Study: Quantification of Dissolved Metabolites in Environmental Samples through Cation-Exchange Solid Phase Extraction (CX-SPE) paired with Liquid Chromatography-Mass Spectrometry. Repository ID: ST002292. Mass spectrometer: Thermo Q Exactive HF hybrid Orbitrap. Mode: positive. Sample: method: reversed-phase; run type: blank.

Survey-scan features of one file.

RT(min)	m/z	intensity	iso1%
0.92	641.984	3.4e5	-
0.92	380.026	3.0e5	-
0.92	397.025	3.0e5	-
0.92	140.071	2.8e5	-
0.92	368.023	2.8e5	-
0.92	131.039	2.8e5	-
0.92	484.068	2.7e5	-
0.92	216.123	2.5e5	-
0.92	440.974	2.4e5	-
0.92	283.133	2.4e5	-
0.92	548.045	2.2e5	-
0.92	103.036	1.9e5	-
0.92	362.016	1.8e5	-
0.92	99.018	1.8e5	-
0.92	239.139	1.7e5	-
0.92	244.154	1.6e5	-
0.92	297.145	1.5e5	-
0.92	379.016	1.4e5	-
0.92	399.017	1.4e5	-
0.92	341.961	1.3e5	-
0.92	245.981	1.3e5	-
0.92	261.145	1.2e5	-
0.92	354.992	1.1e5	-
0.92	115.038	1.1e5	-
0.92	218.139	1.1e5	-
0.92	241.089	1.1e5	-
0.92	213.033	1.1e5	-
0.92	186.076	1.1e5	-
0.92	314.196	9.1e4	-
0.92	128.107	4.5e5	-
0.92	98.024	4.2e5	-
0.92	122.033	4.2e5	-
0.92	242.139	3.6e5	-
0.92	179.017	3.6e5	-
0.92	128.030	3.4e5	-
0.92	283.058	3.0e5	-
0.92	112.040	2.8e5	-
0.92	133.541	2.4e5	-
0.92	259.100	2.4e5	-
0.92	220.043	2.3e5	-
0.92	317.207	2.1e5	-
0.92	280.990	2.1e5	-
0.92	139.538	2.0e5	-
0.92	119.531	2.0e5	-
0.92	253.118	1.9e5	-
0.92	127.527	1.9e5	-
0.92	218.005	1.7e5	-
0.92	110.525	1.6e5	-
0.92	306.040	1.5e5	-
0.92	188.001	1.5e5	-
0.92	160.108	1.5e5	-
0.92	157.134	1.4e5	-
0.92	147.055	1.2e5	-
0.92	259.031	1.1e5	-
0.92	214.025	1.0e5	-
0.92	243.134	9.3e4	-
0.92	230.102	9.0e4	-
0.93	154.086	3.5e5	-
0.93	243.059	2.3e5	-
0.93	197.027	1.6e5	-
0.93	108.081	1.5e5	-
0.93	198.008	1.1e5	-
0.93	333.994	9.8e4	-
0.93	213.277	9.1e4	-
0.93	238.144	3.1e5	-
0.93	97.040	2.0e5	-
0.93	206.012	1.8e5	-
0.93	235.049	1.7e5	-
0.93	133.086	1.4e5	-
0.93	244.027	1.1e5	-
0.93	248.038	9.5e4	-
0.93	107.071	8.4e4	-
0.94	128.071	4.4e5	-
0.94	168.102	2.8e5	-
0.94	216.159	1.5e5	-
0.94	127.021	1.1e5	-
0.94	237.031	7.8e4	-
0.94	231.105	5.2e5	-
0.94	158.081	4.6e5	-
0.94	145.097	4.1e5	-
0.94	111.044	3.0e5	-
0.94	183.113	1.4e5	-
0.94	162.091	1.2e5	-
0.94	168.565	9.9e4	-
0.94	244.064	9.8e4	-
0.94	193.097	7.8e4	-
0.95	111.056	3.4e5	-
0.95	270.134	1.3e5	-
0.95	197.129	1.2e5	-
0.95	224.165	2.1e5	-
0.95	153.077	1.9e5	-
0.95	123.056	1.7e5	-
0.95	161.512	1.3e5	-
0.95	218.984	9.4e4	-
0.95	272.059	8.5e4	-
0.96	150.014	4.4e5	-
0.96	164.071	2.8e5	-
0.96	167.549	2.2e5	-
0.96	184.003	2.1e5	-
0.96	173.020	2.0e5	-
